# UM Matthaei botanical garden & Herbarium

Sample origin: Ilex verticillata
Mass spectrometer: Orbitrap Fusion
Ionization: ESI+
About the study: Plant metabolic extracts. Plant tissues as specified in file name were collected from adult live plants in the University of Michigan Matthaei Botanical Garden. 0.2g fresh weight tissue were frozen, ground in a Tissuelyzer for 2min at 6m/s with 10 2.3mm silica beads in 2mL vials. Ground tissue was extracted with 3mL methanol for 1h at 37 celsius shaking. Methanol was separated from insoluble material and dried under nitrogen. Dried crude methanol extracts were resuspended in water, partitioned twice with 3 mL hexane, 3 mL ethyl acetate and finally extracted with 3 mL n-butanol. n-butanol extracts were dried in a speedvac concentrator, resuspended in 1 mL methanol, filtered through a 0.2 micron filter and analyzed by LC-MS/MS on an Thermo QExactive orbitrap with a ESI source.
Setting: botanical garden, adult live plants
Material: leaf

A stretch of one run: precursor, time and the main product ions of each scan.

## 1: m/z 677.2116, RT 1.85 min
major:
335.095 365.105
moderate:
334.997
minor:
137.134 335.032 347.096 423.296 488.285

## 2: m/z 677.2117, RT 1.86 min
major:
335.095 349.110 351.087 365.106
minor:
63.079 80.076 91.895 284.058 296.753 351.127 354.249

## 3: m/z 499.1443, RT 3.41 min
major:
123.044 139.039 273.076
moderate:
165.055 291.086 334.881
minor:
91.052 141.018 173.044 179.033 334.842 334.936 347.095 431.090

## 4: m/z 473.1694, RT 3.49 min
major:
249.079 307.121
moderate:
267.090 427.164 473.170
minor:
98.976 158.997 163.038 177.007 265.109 283.121 289.111 309.100 325.132

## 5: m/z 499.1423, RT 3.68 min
major:
499.139
moderate:
139.039 347.094
minor:
82.909 123.043 137.059 163.038 165.053 273.075 291.084 334.808 334.844 334.908 359.840

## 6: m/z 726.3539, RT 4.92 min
major:
165.091 183.101 201.112
moderate:
155.106 283.154 301.164
minor:
83.050 85.029 137.096 145.052 265.144 267.159 367.210 435.233

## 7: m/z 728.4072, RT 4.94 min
major:
219.138 259.154 267.158 459.274 477.284
moderate:
293.174 367.226 385.236 403.247 451.268 495.296
minor:
191.143 334.865 459.214

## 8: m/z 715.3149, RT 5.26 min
major:
469.204 715.311
moderate:
223.094
minor:
165.091 481.096

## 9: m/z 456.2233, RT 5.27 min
major:
149.060
moderate:
131.049 456.228
minor:
82.911 83.050 123.117 191.179 192.182 202.167 231.102 249.111 334.871 334.907 410.349

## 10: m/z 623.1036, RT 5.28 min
major:
297.039 309.039 431.076 449.087
moderate:
123.044 623.102
minor:
159.926 165.091 229.904 248.768 309.073 314.874 551.961 564.757

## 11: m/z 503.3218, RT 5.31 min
major:
503.316
moderate:
246.989
minor:
137.059 159.117 184.118 288.319 307.010 335.880 457.211 457.288

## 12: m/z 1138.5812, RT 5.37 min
major:
163.039 571.377 589.388
moderate:
355.102 553.365 763.440 791.430 809.445
minor:
191.179 529.366 547.375 617.390 635.392 653.404

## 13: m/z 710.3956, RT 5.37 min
major:
267.159 459.273 477.284
moderate:
193.122 211.133 285.169 367.226 385.238
minor:
81.034 175.112 334.957 334.990 349.215 433.257

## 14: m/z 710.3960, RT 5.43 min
major:
267.159 459.274 477.284
moderate:
193.122 211.133 285.169 385.237
minor:
81.034 83.086 175.112 349.217 367.224 403.249 433.258

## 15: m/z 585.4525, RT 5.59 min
major:
585.448
moderate:
81.070 95.086 109.101 121.101 123.117 133.101 135.117 147.117 307.226 335.256 567.442
minor:
257.045 493.409

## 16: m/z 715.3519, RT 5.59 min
major:
715.349
moderate:
469.203 487.215
minor:
81.873 98.010 219.862 262.251 281.985 341.350 344.287 517.478 536.050 542.536

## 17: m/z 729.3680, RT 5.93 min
major:
729.366
moderate:
469.205 501.231
minor:
127.917 260.122 294.730 722.650

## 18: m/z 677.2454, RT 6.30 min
major:
634.225 635.234 677.244
moderate:
502.183 530.180 616.216
minor:
262.027 335.003 335.038 335.071 448.346 470.157 497.143 631.245

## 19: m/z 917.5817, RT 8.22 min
major:
579.262 607.255 621.266 639.278 885.550 917.575
moderate:
503.244 517.223 521.255 551.271 552.265 565.245 606.246 899.537

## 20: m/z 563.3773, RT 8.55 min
major:
177.088 207.099 223.130 253.140
moderate:
283.151 329.192
minor:
112.001 142.031 164.912 173.129 193.119 253.116 299.182 369.225

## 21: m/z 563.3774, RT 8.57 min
major:
177.088 207.099 223.130 253.140
moderate:
193.119 283.151 329.194
minor:
149.057 262.095 299.182 313.272 345.697 369.223

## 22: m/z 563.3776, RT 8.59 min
major:
177.088 207.099 223.130 253.140
moderate:
193.120 283.151 329.193
minor:
130.994 131.107 215.179 218.051 299.180 369.225 399.182

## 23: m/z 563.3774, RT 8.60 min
major:
177.088 207.099 223.130 253.141
moderate:
193.119 283.151 329.194 335.159
minor:
299.183 302.780 335.217 369.226 486.263 549.924

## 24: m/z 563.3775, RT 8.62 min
major:
177.088 207.099 223.129 253.140
moderate:
193.120 283.151 329.194 335.151 369.223
minor:
82.961 283.261 308.083 335.190 386.804

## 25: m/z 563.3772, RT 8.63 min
major:
177.088 207.099 223.130 253.140
moderate:
193.120 283.150 329.193 335.176
minor:
82.910 102.129 131.107 156.884 224.936 335.238
